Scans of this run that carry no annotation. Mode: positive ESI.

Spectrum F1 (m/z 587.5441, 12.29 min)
```text
131.004:62,
138.053:50,
146.048:65,
172.010:52,
175.034:322,
184.976:77,
319.070:55,
456.111:84,
477.233:51,
523.293:54,
587.550:999
```

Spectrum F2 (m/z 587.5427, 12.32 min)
```text
156.997:65,
175.034:214,
183.074:51,
252.049:59,
317.029:54,
328.001:59,
357.120:58,
391.229:68,
396.084:55,
437.168:63,
437.196:107,
531.487:53,
587.546:999
```

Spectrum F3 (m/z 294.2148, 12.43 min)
```text
125.068:216,
126.071:94,
134.095:86,
137.064:44,
162.093:52,
165.088:61,
176.038:47,
191.119:78,
193.100:80,
193.131:51,
216.005:123,
221.164:296,
222.169:47,
237.118:45,
247.142:140,
248.135:54,
249.158:999,
250.161:65,
254.282:60,
260.070:43,
292.199:47,
294.218:291
```

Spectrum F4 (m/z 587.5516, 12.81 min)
```text
132.984:48,
140.068:40,
164.998:54,
175.036:73,
211.035:40,
242.075:36,
315.186:32,
391.083:37,
437.193:50,
587.554:999
```

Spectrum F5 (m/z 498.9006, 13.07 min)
```text
148.037:36,
158.962:859,
162.050:88,
175.034:141,
176.060:61,
184.111:36,
207.034:37,
210.048:40,
212.070:37,
216.090:35,
226.951:999,
227.967:37,
231.109:37,
232.976:38,
294.930:43,
295.030:36,
296.999:35,
299.095:41,
301.018:36,
363.002:36,
396.798:37,
432.952:47,
439.847:55,
441.800:151,
442.805:84,
459.805:36,
478.819:40,
493.850:53,
495.826:161,
496.830:130,
497.181:39,
497.222:38,
497.268:38
```

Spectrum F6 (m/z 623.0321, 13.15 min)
```text
204.972:57,
248.979:34,
269.939:50,
287.948:47,
289.942:58,
291.939:38,
292.924:42,
331.951:37,
333.945:53,
351.958:64,
353.954:69,
393.971:163,
413.976:122,
415.972:136,
455.984:150,
457.989:80,
475.992:169,
477.989:343,
478.987:35,
493.999:57,
540.004:838,
541.016:66,
558.016:291,
623.033:999
```

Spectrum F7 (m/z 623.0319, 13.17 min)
```text
125.993:47,
247.935:38,
269.936:45,
287.946:41,
289.941:58,
290.925:44,
292.924:37,
331.956:77,
351.960:99,
353.953:36,
373.963:44,
393.972:157,
395.970:38,
413.976:108,
415.971:127,
416.955:39,
455.986:179,
457.982:51,
475.994:216,
477.988:352,
478.990:67,
494.009:37,
540.006:999,
541.008:107,
558.020:314,
623.033:924
```

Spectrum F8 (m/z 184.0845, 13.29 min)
```text
96.973:38,
97.966:335,
98.966:136,
99.930:45,
113.963:404,
115.978:64,
116.000:56,
116.970:753,
117.979:73,
118.944:113,
118.964:62,
121.084:39,
126.938:38,
127.975:86,
128.937:38,
131.973:999,
132.955:76,
134.010:49,
136.954:266,
137.083:38,
141.956:125,
148.974:77,
149.983:126,
154.960:80,
154.993:42,
159.968:100,
176.971:39
```

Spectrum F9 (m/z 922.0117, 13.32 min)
```text
102.056:76,
121.034:64,
126.054:111,
132.068:60,
167.032:89,
167.099:58,
168.059:85,
179.032:140,
186.073:189,
204.084:250,
212.105:80,
229.155:391,
245.115:190,
274.090:999,
276.094:65,
292.101:495,
301.141:111,
338.008:65,
366.138:60,
396.190:60,
440.251:102,
495.186:111,
517.133:80,
622.028:89,
728.879:65,
737.328:59,
774.669:60,
832.152:59,
832.914:67,
849.427:59,
871.257:68,
901.919:60,
907.329:66,
916.316:59,
917.876:64,
922.007:775
```

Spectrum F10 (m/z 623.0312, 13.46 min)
```text
125.990:53,
269.936:47,
287.947:52,
289.943:80,
290.927:44,
291.938:63,
329.958:40,
331.953:131,
351.960:92,
353.956:45,
371.963:38,
373.964:43,
393.970:190,
395.967:46,
413.977:156,
415.971:154,
455.986:196,
457.981:46,
475.992:260,
477.988:397,
478.986:50,
540.005:999,
541.006:130,
558.015:399,
559.015:48,
623.032:924
```

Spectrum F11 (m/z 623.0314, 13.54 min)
```text
125.990:49,
269.933:35,
287.945:63,
289.942:68,
290.930:38,
291.937:46,
329.958:38,
331.949:78,
333.946:35,
349.964:38,
351.959:96,
353.953:50,
393.970:259,
395.965:38,
413.977:133,
414.966:36,
415.971:146,
455.984:193,
456.986:42,
457.982:52,
475.993:209,
477.988:371,
478.987:66,
540.004:944,
541.004:116,
558.017:319,
559.020:58,
602.024:37,
623.032:999
```

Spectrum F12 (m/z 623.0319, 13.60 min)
```text
125.990:39,
269.936:35,
287.947:49,
289.942:84,
291.939:36,
331.953:105,
333.951:47,
351.962:98,
353.954:64,
391.973:40,
393.971:232,
395.963:49,
413.978:113,
415.973:152,
455.986:207,
457.983:73,
475.993:245,
477.989:405,
478.991:36,
540.006:999,
541.009:102,
558.016:367,
623.032:938
```

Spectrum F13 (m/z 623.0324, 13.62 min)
```text
125.991:39,
269.940:41,
287.948:56,
289.943:72,
290.925:45,
291.937:39,
309.950:32,
311.949:49,
329.957:37,
331.953:128,
333.950:59,
351.960:119,
352.944:36,
353.953:43,
373.966:40,
393.970:210,
395.968:41,
411.980:37,
413.978:134,
415.972:135,
416.963:38,
455.989:175,
457.980:66,
475.994:175,
477.989:440,
478.984:52,
540.006:999,
541.006:115,
558.017:292,
559.015:52,
623.031:952
```

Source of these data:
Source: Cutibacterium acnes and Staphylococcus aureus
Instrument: maXis
This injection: material: culture supernatant XAD16 extract; strain: KPA171202 and JE2; setting: anaerobic culture; treatment: coculture; medium: BHI liquid medium; method: C18 reversed phase, ESI positive, maXis Q-TOF
Data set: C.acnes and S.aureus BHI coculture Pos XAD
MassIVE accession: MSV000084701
